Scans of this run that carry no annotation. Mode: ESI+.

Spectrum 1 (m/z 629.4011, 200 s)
{"ms2": {"199.0229": 27, "238.1536": 14, "239.0902": 11, "239.1442": 13, "239.1600": 17, "294.1683": 35, "413.2715": 19, "414.2627": 10, "453.3684": 45, "465.2187": 14, "525.1386": 12, "558.4452": 18, "569.1816": 17, "569.2282": 15, "569.2632": 36, "569.3702": 23, "569.3914": 54, "570.3817": 21, "580.3268": 15, "585.4107": 12, "587.2238": 21, "588.2347": 256, "594.3817": 15, "594.4749": 15, "597.4502": 99, "612.4128": 27, "629.4095": 999}}

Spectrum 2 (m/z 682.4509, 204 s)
{"ms2": {"59.0634": 89, "88.1194": 23, "119.0849": 87, "133.0630": 51, "237.1632": 68, "292.2785": 25, "307.1111": 28, "307.1269": 27, "397.1942": 21, "399.3015": 34, "411.1814": 69, "413.1847": 25, "413.2780": 42, "414.2684": 21, "429.1956": 34, "441.1988": 36, "531.2703": 260, "545.2464": 79, "570.4512": 20, "608.2571": 77, "614.1824": 48, "619.4078": 31, "622.1669": 149, "622.1923": 89, "622.2669": 21, "622.2950": 26, "637.2987": 51, "637.3356": 97, "665.2925": 44, "665.3410": 415, "682.4550": 999}}

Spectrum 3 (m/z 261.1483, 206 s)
{"ms2": {"88.1105": 65, "98.9760": 999, "99.9809": 292, "140.0037": 82, "141.0049": 205, "158.9959": 203, "159.0362": 290, "159.9980": 131, "160.0387": 204, "200.0639": 260, "201.0383": 65, "201.0632": 98, "219.1242": 136}}

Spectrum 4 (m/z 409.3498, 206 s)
{"ms2": {"149.0228": 999, "150.0262": 567, "167.0323": 167, "168.0370": 72, "279.1595": 54, "280.1618": 84, "392.2856": 836, "409.3484": 555}}

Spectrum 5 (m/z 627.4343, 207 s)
{"ms2": {"59.0633": 60, "88.1148": 10, "97.0787": 28, "162.0942": 18, "236.1373": 43, "237.0764": 17, "237.1186": 19, "237.1418": 17, "237.1700": 17, "355.0734": 14, "413.2534": 22, "413.2699": 118, "414.2771": 15, "463.1605": 31, "505.1488": 8, "523.3113": 25, "567.2164": 17, "567.3795": 26, "567.4030": 9, "595.4214": 18, "610.4128": 40, "616.1708": 27, "627.4360": 999}}

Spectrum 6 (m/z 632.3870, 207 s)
{"ms2": {"88.1131": 11, "100.1133": 12, "102.1291": 233, "219.1727": 113, "220.1768": 62, "242.2825": 55, "425.3337": 13, "497.1629": 41, "532.2947": 9, "533.2658": 28, "533.2860": 19, "542.1432": 28, "570.1801": 49, "572.1490": 39, "591.1635": 45, "591.1969": 27, "597.4896": 45, "600.4786": 20, "614.1397": 20, "614.1747": 10, "615.1895": 20, "632.3879": 999}}

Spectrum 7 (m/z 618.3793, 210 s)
{"ms2": {"88.1131": 212, "500.1500": 10, "531.2683": 13, "545.1597": 9, "558.1667": 17, "559.1661": 72, "618.3769": 999}}

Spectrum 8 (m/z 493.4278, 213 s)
{"ms2": {"102.1280": 999, "103.0869": 40, "103.1314": 256, "476.3013": 70}}

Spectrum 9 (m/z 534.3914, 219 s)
{"ms2": {"88.1130": 399, "144.1153": 23, "397.0421": 20, "439.1266": 48, "534.3923": 999}}

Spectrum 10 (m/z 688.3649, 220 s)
{"ms2": {"105.0693": 66, "133.0872": 37, "233.0983": 30, "271.1309": 36, "279.1558": 27, "285.1693": 65, "313.1319": 35, "327.1930": 29, "391.2917": 52, "395.1971": 32, "403.2094": 41, "413.1944": 29, "431.2302": 217, "503.3071": 81, "503.3306": 50, "511.2481": 97, "533.2704": 29, "549.2454": 28, "549.2608": 34, "549.2803": 30, "551.2829": 357, "625.4220": 178, "628.1754": 33, "652.3825": 37, "671.3389": 615, "671.4584": 26, "671.4987": 40, "688.3729": 999}}

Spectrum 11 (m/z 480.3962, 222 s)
{"ms2": {"88.1127": 681, "89.1163": 241, "90.1187": 27, "427.3604": 60, "445.3679": 107, "463.3837": 35, "480.3961": 999}}

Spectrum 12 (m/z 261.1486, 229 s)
{"ms2": {"88.1088": 103, "98.9749": 999, "99.9767": 435, "140.0003": 521, "140.9986": 131, "141.0076": 305, "158.9943": 486, "159.0329": 533, "159.0493": 139, "159.9078": 279, "160.0364": 325, "174.1298": 194, "200.0228": 104, "201.0321": 312, "201.0598": 234, "201.0701": 104, "244.1961": 172}}

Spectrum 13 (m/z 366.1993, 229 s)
{"ms2": {"88.1129": 420, "181.0637": 76, "201.0463": 118, "223.0663": 64, "223.1071": 71, "265.1351": 79, "279.0926": 999, "282.1747": 81, "283.1434": 54, "349.2737": 60}}

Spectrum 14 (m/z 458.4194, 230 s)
{"ms2": {"88.1125": 999, "173.0441": 99, "185.1226": 43, "285.1651": 53, "315.1968": 56, "346.9438": 59, "377.3641": 61, "397.2953": 63, "398.2961": 464, "441.3470": 149, "458.4168": 739}}

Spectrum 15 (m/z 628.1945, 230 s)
{"ms2": {"207.0319": 61, "223.0627": 264, "266.9985": 177, "281.0508": 187, "297.0808": 83, "341.0169": 183, "355.0690": 853, "371.1002": 999, "429.0872": 131, "445.1198": 297, "593.1562": 81, "611.1658": 61, "628.1925": 599}}

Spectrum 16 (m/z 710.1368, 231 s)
{"ms2": {"100.1131": 181, "135.0619": 311, "197.0763": 163, "463.0041": 58, "525.0062": 54, "525.0287": 71, "537.0155": 999, "555.0259": 46, "599.0309": 478, "615.0618": 363, "625.4114": 147, "650.1407": 290, "675.1092": 209, "710.1364": 577}}

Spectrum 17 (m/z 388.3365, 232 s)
{"ms2": {"101.0605": 90, "111.0443": 144, "129.0552": 534, "147.0647": 160, "241.1799": 141, "259.1915": 217, "371.2251": 58, "371.3156": 999}}

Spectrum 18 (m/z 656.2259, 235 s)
{"ms2": {"88.1136": 10, "177.1289": 26, "223.0617": 12, "266.1574": 13, "266.1719": 26, "266.1823": 22, "309.0560": 9, "355.0670": 17, "371.0977": 36, "413.2635": 16, "429.0884": 14, "445.1140": 24, "445.1265": 22, "473.4164": 29, "521.1438": 9, "583.2383": 28, "583.2682": 32, "591.3726": 29, "594.1735": 16, "597.4260": 33, "615.2175": 11, "620.4194": 17, "620.4351": 15, "621.1551": 14, "621.4295": 25, "638.1554": 117, "639.3092": 209, "639.4279": 11, "656.2275": 999}}

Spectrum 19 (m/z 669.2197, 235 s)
{"ms2": {"59.0632": 154, "219.1731": 152, "279.0941": 43, "279.1204": 7, "279.1281": 9, "279.1902": 13, "413.2680": 42, "438.9148": 7, "475.3872": 22, "596.3481": 10, "596.3748": 64, "606.4616": 23, "609.3101": 10, "609.3918": 36, "616.1550": 40, "616.1810": 110, "633.1708": 22, "651.1661": 25, "652.3696": 32, "652.5262": 10, "669.2227": 999}}

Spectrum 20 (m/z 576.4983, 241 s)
{"ms2": {"279.2325": 546, "447.3452": 42, "541.4625": 112, "559.4694": 999, "576.4936": 961}}

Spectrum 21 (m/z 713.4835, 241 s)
{"ms2": {"163.1121": 305, "219.1729": 511, "323.1514": 93, "413.2628": 222, "416.1634": 264, "472.2004": 394, "528.2662": 999, "530.4571": 192, "540.0153": 241, "545.8131": 61, "584.3257": 209, "613.4033": 64, "619.3865": 43, "636.4953": 65, "653.1317": 74, "653.3400": 140, "653.4294": 199, "654.4386": 482, "695.3995": 190}}

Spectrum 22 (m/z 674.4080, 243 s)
{"ms2": {"614.1794": 999, "616.1751": 194, "674.4145": 246}}

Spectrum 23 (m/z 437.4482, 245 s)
{"ms2": {"88.1138": 538, "149.0220": 608, "150.0263": 220, "167.0343": 126, "168.0354": 67, "242.2681": 45, "261.1476": 44, "279.1601": 70, "280.1648": 76, "350.3416": 132, "391.2824": 149, "392.2879": 999, "419.3867": 57, "437.4465": 371}}

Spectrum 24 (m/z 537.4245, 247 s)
{"ms2": {"59.0637": 150, "337.2100": 14, "400.0231": 8, "416.0458": 17, "450.2513": 10, "477.3241": 23, "493.2652": 9, "502.4418": 22, "519.4617": 19, "520.4482": 14, "537.4234": 999}}

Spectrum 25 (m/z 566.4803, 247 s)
{"ms2": {"88.1133": 204, "369.3524": 999}}

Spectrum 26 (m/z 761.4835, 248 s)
{"ms2": {"179.1064": 29, "219.1738": 538, "614.1874": 47, "688.3879": 27, "744.4547": 82, "761.4828": 999}}

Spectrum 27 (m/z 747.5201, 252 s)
{"ms2": {"163.1119": 44, "219.1740": 999, "220.1779": 862, "221.1808": 225, "674.4068": 64, "730.4683": 300}}

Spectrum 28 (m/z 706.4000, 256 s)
{"ms2": {"88.1134": 189, "184.0733": 32, "413.2666": 20, "617.1854": 9, "618.1716": 9, "621.4258": 19, "644.7789": 12, "646.1813": 99, "648.5132": 8, "671.4987": 10, "706.3994": 999}}

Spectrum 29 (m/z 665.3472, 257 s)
{"ms2": {"88.1139": 34, "119.0861": 156, "133.0640": 89, "149.0227": 23, "184.0697": 22, "209.1339": 12, "235.1503": 56, "237.1649": 204, "251.1406": 10, "279.1240": 108, "307.1241": 40, "411.1844": 96, "413.2697": 32, "414.2625": 16, "429.1971": 81, "441.1645": 10, "441.1911": 66, "441.2183": 19, "443.1472": 20, "492.0540": 10, "515.2800": 11, "529.2119": 14, "531.2812": 85, "545.2592": 46, "545.2786": 13, "580.4640": 26, "580.4804": 20, "603.4153": 40, "603.4449": 27, "603.4813": 11, "605.2977": 15, "605.4417": 45, "612.5577": 11, "648.1636": 12, "648.4763": 12, "665.3473": 999}}

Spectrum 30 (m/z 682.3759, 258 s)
{"ms2": {"88.1152": 51, "119.0851": 143, "133.0647": 149, "237.1635": 134, "279.1239": 52, "307.1195": 113, "411.1785": 116, "429.1862": 85, "441.1831": 51, "531.2730": 396, "545.2477": 59, "587.0279": 56, "619.4077": 92, "622.1812": 190, "622.4141": 62, "641.2601": 52, "641.2822": 56, "665.3463": 999}}

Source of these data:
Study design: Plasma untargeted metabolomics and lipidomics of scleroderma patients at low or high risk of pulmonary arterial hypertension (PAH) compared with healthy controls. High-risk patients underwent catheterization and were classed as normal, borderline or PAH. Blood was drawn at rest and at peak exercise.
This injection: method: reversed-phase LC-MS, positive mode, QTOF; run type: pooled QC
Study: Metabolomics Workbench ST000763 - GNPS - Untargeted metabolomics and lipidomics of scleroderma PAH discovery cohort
